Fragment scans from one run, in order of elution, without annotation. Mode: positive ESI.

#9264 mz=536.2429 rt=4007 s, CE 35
179.009 2
389.236 52
390.308 100
407.214 8
408.184 11
461.396 5
462.308 9
519.304 9

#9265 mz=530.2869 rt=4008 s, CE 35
321.182 10
333.252 14
338.235 23
350.165 100
366.167 2
370.316 2
378.260 3
383.321 4
384.277 5
401.369 23
406.205 3
495.231 3
498.335 11
512.287 20
513.310 31

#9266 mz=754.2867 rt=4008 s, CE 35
292.257 3
313.861 4
429.320 3
437.134 6
474.576 4
523.479 5
525.416 7
546.850 6
557.285 6
594.458 6
606.332 11
607.634 14
624.291 7
625.404 18
643.651 4
651.505 8
652.661 4
654.468 4
679.519 4
687.930 12
690.180 5
692.438 18
698.319 4
699.976 4
718.088 10
735.769 42
736.432 100
737.514 7

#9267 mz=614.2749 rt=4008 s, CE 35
235.230 2
289.182 25
306.966 4
321.244 3
417.143 2
449.295 24
453.278 16
454.251 7
460.384 2
467.201 90
485.227 25
507.564 3
521.511 13
539.313 6
560.184 3
564.414 11
576.525 2
578.270 7
582.383 90
585.912 5
587.923 3
595.550 17
596.261 100
604.738 3
605.723 2

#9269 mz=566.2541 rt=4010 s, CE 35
176.994 13
179.033 3
271.087 48
272.246 8
275.159 5
288.137 8
306.131 57
316.298 4
324.161 37
386.251 3
388.380 10
401.344 11
403.181 4
404.242 9
419.207 15
433.112 19
434.207 6
437.370 3
447.272 4
473.388 7
490.095 4
491.355 10
522.318 100
530.251 4
547.461 14
548.326 63
556.491 7
557.336 4

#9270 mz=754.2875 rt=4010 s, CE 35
322.237 3
417.168 3
429.457 3
480.452 9
482.339 3
515.504 4
518.074 3
557.691 3
566.973 5
574.210 6
576.258 5
578.841 4
579.443 3
589.171 10
606.830 7
607.535 6
624.304 9
660.906 4
679.422 3
681.337 4
687.394 4
692.375 8
709.845 10
718.151 6
731.868 5
735.748 9
736.374 100
737.202 4

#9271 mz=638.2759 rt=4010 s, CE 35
460.212 2
477.320 3
492.374 6
509.261 100
563.381 18
606.340 48
619.756 4
620.503 8

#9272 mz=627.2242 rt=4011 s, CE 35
266.087 10
308.017 16
365.378 42
415.494 26
421.280 12
443.267 100
449.357 11
461.075 42
462.530 15
469.105 17
480.004 8
488.879 38
497.250 79
498.183 17
524.462 14
530.795 10
533.978 16
537.181 11
562.421 10
581.362 11
582.332 13
588.017 15
590.934 13
595.438 27
597.645 18
608.707 28
609.443 49
610.388 10

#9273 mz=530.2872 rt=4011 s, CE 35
320.343 3
321.229 11
333.128 11
338.211 18
350.262 100
383.381 6
384.319 3
401.394 30
495.336 3
498.383 12
512.288 24
513.325 26
521.277 3

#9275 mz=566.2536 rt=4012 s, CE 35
177.020 14
179.060 4
271.062 69
272.160 21
273.243 5
274.214 5
275.223 4
288.242 7
306.115 56
316.312 9
324.057 60
388.371 17
401.336 18
404.351 9
419.173 20
433.144 33
434.233 9
437.321 7
462.053 4
473.332 13
490.038 6
491.309 18
504.366 5
520.319 4
521.637 6
522.324 65
548.250 100
556.590 19

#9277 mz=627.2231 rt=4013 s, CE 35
365.290 62
367.180 11
390.174 17
391.284 13
443.243 100
447.350 12
461.046 62
480.441 24
483.245 15
488.898 51
497.334 75
498.399 48
506.934 51
532.785 14
538.096 10
542.151 10
549.551 14
552.475 13
563.062 23
567.797 32
583.528 12
591.101 37
594.828 45
599.939 16
604.997 15
608.555 54
609.509 94
617.716 25

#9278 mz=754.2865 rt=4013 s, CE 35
324.321 4
346.242 4
395.170 4
440.280 4
444.502 5
477.849 6
532.418 4
543.302 4
567.414 4
602.386 5
606.194 5
617.158 4
624.133 7
660.200 4
667.620 4
674.286 6
679.380 15
690.129 4
692.542 7
694.458 5
705.555 7
710.216 4
718.165 9
719.788 4
722.286 4
724.837 4
735.492 29
736.364 100

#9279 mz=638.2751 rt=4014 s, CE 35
381.203 3
460.206 4
477.206 2
478.419 2
491.493 3
492.294 6
509.269 100
563.330 22
606.338 49
619.993 4
620.998 3

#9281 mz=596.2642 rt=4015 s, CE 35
435.304 3
564.201 100
578.191 10

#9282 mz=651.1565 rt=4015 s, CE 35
271.093 100
403.294 3
433.049 3
475.178 3
519.139 65
565.119 6
632.510 2
633.536 2

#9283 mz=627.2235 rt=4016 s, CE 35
365.163 15
374.371 15
432.326 11
436.670 15
438.373 12
443.354 75
461.024 17
463.143 11
479.307 31
480.345 26
481.261 16
487.232 28
488.582 10
497.332 100
498.289 40
543.185 10
551.383 20
560.772 11
562.760 49
575.826 11
587.395 12
594.449 30
595.468 28
608.457 33
609.331 70
610.934 13
611.827 10
617.888 36

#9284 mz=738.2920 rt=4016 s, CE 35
271.273 23
272.149 21
359.301 27
427.263 6
447.351 8
507.262 6
520.095 8
530.349 8
533.750 7
567.472 14
578.205 6
590.473 41
607.523 16
608.230 19
608.982 7
660.100 6
663.484 20
688.737 17
691.769 7
692.567 16
698.046 11
701.015 9
701.643 6
707.623 6
719.713 100
720.361 92
724.252 13
728.496 8

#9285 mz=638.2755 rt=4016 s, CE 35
477.340 5
491.294 2
492.277 8
509.357 100
563.367 25
606.312 51
619.868 5
620.650 5

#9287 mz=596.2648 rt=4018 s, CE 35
435.287 3
564.228 100
578.381 6

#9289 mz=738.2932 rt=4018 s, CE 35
388.213 7
475.213 7
551.518 8
557.633 10
560.657 7
589.917 7
590.691 9
591.457 24
608.190 14
609.328 13
649.147 7
653.124 7
662.657 14
663.536 13
666.586 10
673.756 16
676.652 10
688.494 7
692.332 43
700.673 9
702.231 15
706.571 8
714.903 6
716.040 7
716.834 19
717.578 7
719.647 62
720.360 100

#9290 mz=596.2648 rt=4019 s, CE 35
435.270 2
436.421 2
523.659 2
547.330 2
564.243 28
565.238 100
578.360 7
579.373 10

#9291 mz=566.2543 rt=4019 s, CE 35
176.933 8
179.074 10
271.055 8
272.144 11
273.170 9
275.252 7
306.129 43
307.018 7
316.242 7
324.064 46
388.365 11
401.304 24
404.219 17
419.349 29
434.256 7
437.182 16
437.974 7
473.223 16
474.459 7
491.351 9
492.375 7
493.262 7
522.356 30
529.214 9
530.332 8
548.324 100
549.346 41
557.534 23

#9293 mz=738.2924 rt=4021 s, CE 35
271.237 3
414.391 4
479.362 3
510.334 5
518.089 6
532.158 8
537.278 4
543.359 4
566.626 6
567.398 3
568.263 4
590.191 3
591.389 7
608.318 7
609.508 4
620.741 4
624.987 3
636.938 4
645.415 13
661.554 4
663.235 6
665.093 4
692.335 25
706.261 6
709.478 5
719.546 56
720.309 100
722.321 5

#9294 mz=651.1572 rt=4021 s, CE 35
271.082 100
433.154 5
475.284 2
519.177 68
565.300 5
632.595 2

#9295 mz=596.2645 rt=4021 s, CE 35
436.319 3
547.435 2
564.172 16
565.250 100
578.420 5
579.405 11

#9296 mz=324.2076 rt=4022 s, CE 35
212.103 4
268.222 100

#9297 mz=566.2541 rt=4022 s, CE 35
177.021 7
178.971 4
271.280 9
272.067 6
273.088 8
274.125 5
275.288 9
288.228 5
306.084 24
307.087 8
316.170 6
324.111 32
325.037 5
388.352 12
401.285 12
402.372 7
404.285 9
419.315 28
420.375 5
433.998 9
437.040 13
473.296 9
491.283 8
522.434 14
548.327 100
549.429 41
557.564 25
558.500 6

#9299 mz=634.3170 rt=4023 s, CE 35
209.141 9
235.127 2
274.152 4
303.184 2
313.247 5
327.380 3
359.172 70
385.330 10
402.167 17
413.184 3
437.206 2
488.427 8
505.231 100
559.292 11
616.484 5

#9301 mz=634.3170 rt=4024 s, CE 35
209.034 10
210.010 2
235.102 2
274.095 5
303.162 3
313.273 5
317.161 3
327.331 3
359.278 69
360.324 23
385.287 6
386.241 3
402.222 16
403.329 9
413.344 3
437.338 3
488.330 9
489.380 5
505.237 100
506.308 51
559.310 9
560.399 6
616.512 3
617.528 3

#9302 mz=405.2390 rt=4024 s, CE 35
130.038 4
225.119 19
246.055 3
258.194 5
259.187 6
263.128 4
275.716 3
341.347 5
342.294 4
355.183 3
359.251 7
360.270 8
369.294 15
370.343 10
377.243 4
387.236 100
388.225 37

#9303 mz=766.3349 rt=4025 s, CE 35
286.180 3
343.221 3
361.250 22
395.196 11
403.381 18
431.112 2
449.205 2
472.345 5
475.413 7
490.321 6
524.232 3
544.290 4
550.250 13
562.296 22
619.334 25
637.317 100
672.882 3
691.433 7
747.724 9
748.399 28

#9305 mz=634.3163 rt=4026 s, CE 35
207.150 2
209.160 10
223.144 2
235.168 2
274.115 5
301.114 2
313.249 5
327.255 2
359.299 74
385.352 8
402.330 19
413.353 3
437.320 3
488.436 10
505.241 100
559.302 11
616.395 4

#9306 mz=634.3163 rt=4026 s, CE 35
209.125 8
274.144 4
313.201 3
359.223 58
360.180 10
385.252 8
402.228 18
403.295 3
413.333 3
437.307 2
488.332 8
505.255 100
506.242 20
559.298 7
560.386 2
616.384 2

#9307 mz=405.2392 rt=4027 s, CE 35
130.044 4
196.042 3
215.180 2
225.169 23
233.194 2
246.013 2
259.225 4
263.060 5
276.259 5
341.416 3
342.290 5
355.211 4
356.179 2
359.326 4
360.256 7
369.272 16
370.402 12
377.273 3
387.263 100
388.233 42

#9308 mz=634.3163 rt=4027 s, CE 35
208.937 8
210.060 3
211.074 4
274.059 5
315.148 2
328.221 2
329.318 3
359.209 19
360.250 43
361.311 46
386.694 6
387.444 5
402.278 6
403.144 9
404.345 17
415.298 3
439.113 3
489.511 8
490.377 9
505.276 14
506.298 59
507.308 100
560.540 4
561.442 9
618.383 8
619.415 2

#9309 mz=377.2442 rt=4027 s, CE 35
359.297 100

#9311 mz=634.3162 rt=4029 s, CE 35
207.002 2
209.074 11
235.060 3
274.151 5
291.104 2
303.177 2
313.236 5
327.283 2
359.208 72
385.298 9
402.233 19
413.385 4
437.340 3
487.499 2
488.372 12
505.220 100
559.297 11
616.441 3

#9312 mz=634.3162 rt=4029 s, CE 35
209.137 8
274.164 4
313.264 3
359.267 59
385.336 7
402.256 17
413.369 2
488.341 9
505.240 100
559.320 8
616.377 2

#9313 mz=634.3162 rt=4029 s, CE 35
209.010 9
210.110 6
211.145 6
235.100 3
274.227 5
314.146 2
326.265 3
359.258 25
360.264 50
361.219 54
385.385 3
386.366 7
387.320 5
402.256 7
403.271 16
404.376 13
414.301 4
438.331 3
488.302 3
489.282 10
490.349 12
505.286 26
506.313 89
507.329 100
560.322 6
561.422 13
617.424 3
618.423 5

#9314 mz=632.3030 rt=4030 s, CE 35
196.134 10
204.151 10
246.208 5
274.154 8
295.158 56
299.169 11
300.181 7
307.130 16
314.214 6
321.202 5
333.172 7
335.203 5
349.193 8
356.261 45
357.234 21
361.113 6
373.353 9
382.288 100
384.342 21
400.289 31
416.269 9
417.179 13
429.373 5
485.302 89
503.212 47
557.399 24
600.202 5
614.496 9

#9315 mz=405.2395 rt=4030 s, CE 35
130.068 6
182.131 2
196.163 2
214.992 2
225.178 19
246.139 3
253.008 3
258.820 6
263.093 5
275.105 3
276.282 7
341.277 7
342.260 5
355.282 3
359.367 9
360.207 8
369.323 22
370.363 17
377.406 3
386.713 8
387.319 100
388.346 59

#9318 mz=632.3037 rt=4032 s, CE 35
196.035 8
204.044 12
232.137 4
246.184 5
258.121 5
274.176 9
295.051 61
299.137 16
300.297 8
307.079 16
311.108 4
321.094 6
333.211 11
335.160 5
349.242 7
356.223 43
357.317 15
373.234 5
382.360 100
384.363 19
400.226 33
416.208 7
417.323 6
429.313 5
485.297 90
503.253 42
557.401 23
614.423 9

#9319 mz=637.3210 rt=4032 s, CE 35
209.137 5
211.006 6
274.084 3
315.194 2
359.241 15
360.347 25
361.288 47
362.239 18
386.315 2
387.346 6
388.390 2
403.427 7
404.270 12
405.238 5
415.334 2
489.469 3
490.391 10
491.322 4
505.393 12
506.458 32
507.293 100
508.330 46
561.360 8
562.348 5
619.429 4

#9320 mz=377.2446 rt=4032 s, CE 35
359.279 100

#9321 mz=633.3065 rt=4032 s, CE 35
197.170 9
204.064 9
208.085 9
288.141 9
295.182 73
296.124 20
300.246 18
307.187 13
314.383 8
333.111 11
350.190 9
356.321 39
357.235 63
358.261 24
382.334 93
383.390 83
384.367 35
385.422 13
400.295 12
401.363 21
416.426 9
417.236 9
485.290 89
486.296 100
503.288 25
504.256 52
557.398 12
558.425 38

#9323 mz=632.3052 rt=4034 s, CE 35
195.964 4
204.095 15
274.109 4
295.188 66
299.105 11
300.165 4
307.123 12
314.292 7
321.221 6
333.291 6
335.133 8
348.273 4
349.170 11
356.255 40
357.310 20
373.171 4
375.183 5
382.277 100
383.733 5
384.409 23
400.364 27
417.357 7
429.199 5
457.318 8
485.226 94
503.345 50
557.301 27
614.459 9

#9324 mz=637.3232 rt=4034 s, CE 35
209.225 6
210.047 3
211.061 7
274.133 6
301.244 3
315.238 4
327.336 3
359.223 12
360.236 23
361.300 55
362.220 25
386.245 4
387.433 6
388.413 5
402.224 3
403.200 8
404.284 17
405.322 9
490.338 11
491.273 6
505.263 9
506.418 31
507.327 100
508.284 68
561.347 7
562.450 8
618.717 4
619.448 3

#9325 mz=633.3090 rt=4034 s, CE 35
189.082 10
204.037 18
207.198 14
232.163 12
295.219 60
296.181 43
300.153 16
307.024 12
307.981 15
311.268 17
314.390 14
333.245 18
356.234 48
357.242 53
358.161 16
361.321 10
362.178 21
383.412 96
384.469 11
385.448 11
401.360 11
458.052 13
465.166 10
485.434 100
486.475 97
503.262 55
504.229 71
615.054 13

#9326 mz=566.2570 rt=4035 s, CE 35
176.998 17
215.041 7
271.075 55
272.093 31
273.290 11
274.138 6
275.214 9
306.150 48
316.348 13
324.093 46
388.254 18
401.262 24
404.346 9
419.240 59
433.165 22
434.204 14
436.008 9
437.278 23
473.256 14
490.243 9
491.352 13
504.089 7
521.501 13
522.411 15
547.785 48
548.447 100
556.594 19
557.376 16

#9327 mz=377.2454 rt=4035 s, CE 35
359.300 100

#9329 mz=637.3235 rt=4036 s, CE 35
209.092 4
210.045 4
211.022 7
274.211 3
275.110 2
315.251 3
359.206 14
360.233 27
361.230 55
362.207 15
386.254 3
387.315 7
388.280 4
402.322 3
403.317 7
404.234 16
405.241 8
489.525 5
490.267 10
491.342 4
505.245 12
506.439 32
507.318 100
508.223 41
561.442 9
562.468 4
618.441 4
619.489 3

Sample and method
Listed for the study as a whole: Petroselinum crispum, blank sample
Instrument: LTQ-FT (Thermo Fisher Scientific)
Sample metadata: organism: Petroselinum crispum; cultivar: Paramount; tissue: root; treatment: cultivation shelf grown
Project: LC-MS analysis of parsley
